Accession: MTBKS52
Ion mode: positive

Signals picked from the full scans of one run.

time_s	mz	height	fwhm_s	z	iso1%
895	532.497	2.1e1	5	-	-
895	622.629	2.1e1	8	-	-
895	467.278	1.7e1	8	-	-
895	302.985	1.5e1	6	-	-
895	525.508	1.4e1	4	-	-
895	495.456	1.3e1	4	-	-
895	570.597	1.1e1	5	-	-
896	186.980	4.5e1	15	-	-
896	506.481	3.0e1	4	-	-
896	117.961	1.9e1	6	-	-
896	687.141	1.4e1	3	-	-
896	247.880	9.1e0	3	-	-
896	494.477	2.7e1	14	-	-
896	588.559	2.1e1	6	-	-
896	586.536	1.5e1	3	-	-
897	271.099	2.7e1	6	-	-
897	508.473	2.6e1	3	-	-
897	449.266	2.0e1	7	-	-
897	448.258	3.9e1	11	-	-
897	580.585	2.9e1	10	1	45
898	141.957	3.0e1	3	-	-
898	492.468	1.9e1	8	-	-
898	526.547	1.9e1	7	-	-
898	498.494	1.5e1	4	-	-
898	146.984	1.3e1	4	-	-
898	103.958	8.1e0	11	-	-
898	223.990	3.6e1	7	-	-
898	165.994	2.8e1	4	-	-
898	540.193	2.3e1	5	-	-
898	638.663	2.0e1	5	-	-
898	565.556	1.4e1	8	-	-
898	161.970	8.1e0	4	-	-
899	290.610	1.3e1	8	-	-
899	124.966	1.0e1	3	-	-
899	560.521	2.3e1	5	-	-
899	567.569	1.5e1	8	-	-
899	649.661	1.5e1	4	-	-
900	138.980	3.2e1	10	-	-
900	540.547	2.8e1	5	-	-
900	290.616	1.0e1	5	-	-
900	271.608	1.0e1	5	-	-
900	311.259	5.5e1	4	-	-
900	524.516	4.1e1	7	-	-
900	244.891	2.0e1	5	-	-
900	561.530	1.6e1	5	-	-
900	598.446	1.2e1	3	-	-
900	663.662	1.2e1	4	-	-
900	247.886	1.0e1	5	-	-
901	566.577	3.3e1	5	-	-
901	564.555	3.2e1	9	-	-
901	580.579	2.7e1	2	-	-
901	570.595	1.6e1	3	-	-
901	109.519	1.3e1	5	-	-
901	596.617	2.3e1	3	-	-
901	313.914	2.0e1	3	-	-
901	551.537	1.9e1	4	-	-
901	715.198	1.5e1	8	-	-
902	541.196	5.1e1	18	-	-
902	453.787	3.4e1	8	-	-
902	620.614	3.1e1	6	-	-
902	646.629	2.6e1	4	-	-
902	271.096	2.2e1	5	-	-
902	633.624	2.0e1	8	-	-
902	581.591	1.9e1	3	-	-
902	544.477	1.3e1	3	-	-
902	188.977	9.1e0	4	-	-
902	524.525	3.4e1	4	-	-
902	522.501	3.1e1	6	-	-
902	639.132	3.1e1	3	-	-
902	286.910	2.3e1	6	-	-
902	523.505	2.0e1	5	-	-
902	688.666	1.6e1	9	-	-
903	508.497	3.5e1	14	-	-
903	594.598	3.2e1	10	-	-
903	518.467	2.2e1	2	-	-
903	338.353	2.1e1	4	-	-
903	565.563	2.0e1	4	-	-
903	511.514	1.7e1	4	-	-
903	103.963	1.7e1	6	-	-
903	185.989	1.6e1	8	-	-
903	635.652	1.5e1	5	-	-
904	602.558	2.1e1	3	-	-
904	480.460	2.1e1	7	-	-
904	616.598	1.9e1	5	-	-
904	167.988	1.9e1	9	-	-
904	178.989	1.2e1	5	-	-
904	562.543	3.3e1	5	-	-
904	506.478	2.7e1	7	-	-
904	113.968	1.9e1	6	-	-
904	591.576	1.5e1	3	-	-
904	436.385	1.2e1	4	-	-
905	101.510	5.0e1	29	-	-
905	110.019	3.5e1	43	-	-
905	550.537	3.4e1	16	-	-
905	556.600	1.2e1	8	-	-
905	142.993	4.1e1	20	-	-
905	522.517	3.6e1	5	-	-
905	632.609	2.8e1	4	-	-
905	456.453	1.6e1	3	-	-
905	597.635	1.3e1	5	-	-
905	536.189	9.1e0	6	-	-
905	512.414	8.9e0	8	-	-
906	618.611	2.6e1	3	-	-
906	622.642	2.5e1	5	-	-
906	526.542	2.5e1	7	-	-
906	568.589	2.3e1	3	-	-
906	356.838	1.3e1	3	-	-
906	540.560	3.1e1	5	-	-
906	482.469	2.9e1	9	-	-
906	520.487	2.9e1	8	-	-
906	256.921	2.6e1	5	-	-
906	569.576	2.1e1	9	-	-
906	525.524	1.8e1	6	-	-
907	578.568	4.0e1	8	-	-
907	582.599	3.4e1	5	-	-
907	590.571	2.9e1	10	-	-
907	644.631	2.3e1	6	-	-
907	616.585	2.2e1	7	-	-
907	338.343	1.9e1	4	-	-
907	624.666	1.9e1	3	-	-
907	662.672	1.7e1	5	-	-
907	111.278	1.2e1	6	-	-
907	507.273	3.9e1	15	-	-
907	548.525	3.7e1	12	-	-
907	574.532	2.2e1	5	-	-
907	595.596	1.9e1	5	-	-
907	627.578	1.2e1	5	-	-
907	542.199	1.1e1	4	-	-
907	102.077	1.0e1	5	-	-
908	165.995	4.3e1	7	-	-
908	286.911	2.3e1	6	-	-
908	172.989	8.1e0	9	-	-
908	658.613	2.2e1	3	-	-
908	509.489	1.9e1	6	-	-
908	605.582	1.7e1	4	-	-
908	103.958	1.6e1	8	-	-
908	715.195	1.3e1	4	-	-
908	584.498	1.1e1	4	-	-
909	576.555	3.4e1	7	-	-
909	146.982	2.8e1	3	-	-
909	302.902	1.5e1	4	-	-
909	136.026	1.3e1	13	-	-
909	188.981	1.0e1	9	-	-
909	102.009	9.1e0	4	-	-
909	313.276	4.6e1	6	-	-
909	100.959	3.0e1	4	-	-
909	117.963	2.9e1	12	-	-
909	600.536	2.0e1	5	-	-
909	649.660	1.7e1	3	-	-
910	165.992	4.7e1	13	-	-
910	138.981	4.6e1	18	-	-
910	546.499	3.2e1	12	-	-
910	256.909	2.5e1	4	-	-
910	676.672	2.2e1	4	-	-
910	647.629	1.5e1	4	-	-
910	629.563	1.1e1	3	-	-
910	187.989	9.1e0	3	-	-
910	580.591	3.5e1	3	-	-
910	114.015	3.0e1	21	-	-
910	610.636	2.8e1	4	-	-
910	674.659	2.4e1	3	-	-
910	215.890	1.4e1	4	-	-
910	357.260	1.1e1	7	-	-
911	496.491	3.3e1	5	-	-
911	494.474	3.3e1	12	3	61
911	635.627	2.3e1	9	-	-
911	539.537	2.1e1	11	-	-
911	656.600	1.8e1	6	-	-
911	652.675	1.8e1	9	-	-
911	285.918	1.5e1	10	-	-
911	700.678	1.5e1	6	-	-
911	478.432	1.4e1	5	-	-
911	563.534	2.2e1	11	-	-
911	547.507	2.2e1	6	-	-
911	565.549	2.2e1	4	-	-
911	170.097	1.0e1	5	-	-
911	410.354	8.1e0	5	-	-
912	223.992	5.5e1	17	-	-
912	550.544	3.8e1	5	-	-
912	535.513	2.3e1	6	-	-
912	569.590	1.9e1	5	-	-
912	623.624	1.9e1	5	-	-
912	661.641	1.4e1	8	-	-
912	694.739	1.0e1	5	-	-
912	433.241	9.1e0	4	-	-
912	718.699	9.1e0	5	-	-
912	524.521	4.9e1	10	-	-
912	117.961	2.8e1	13	-	-
912	100.963	2.3e1	10	-	-
912	658.642	2.1e1	5	-	-
912	113.966	2.0e1	10	-	-
912	523.494	2.0e1	3	-	-
912	528.534	2.0e1	4	-	-
912	467.283	1.8e1	6	-	-
912	601.564	1.6e1	5	-	-
912	644.611	1.5e1	5	-	-
912	470.476	1.5e1	12	-	-
912	643.556	1.1e1	5	-	-
913	554.559	3.3e1	7	-	-
913	662.653	2.8e1	10	-	-
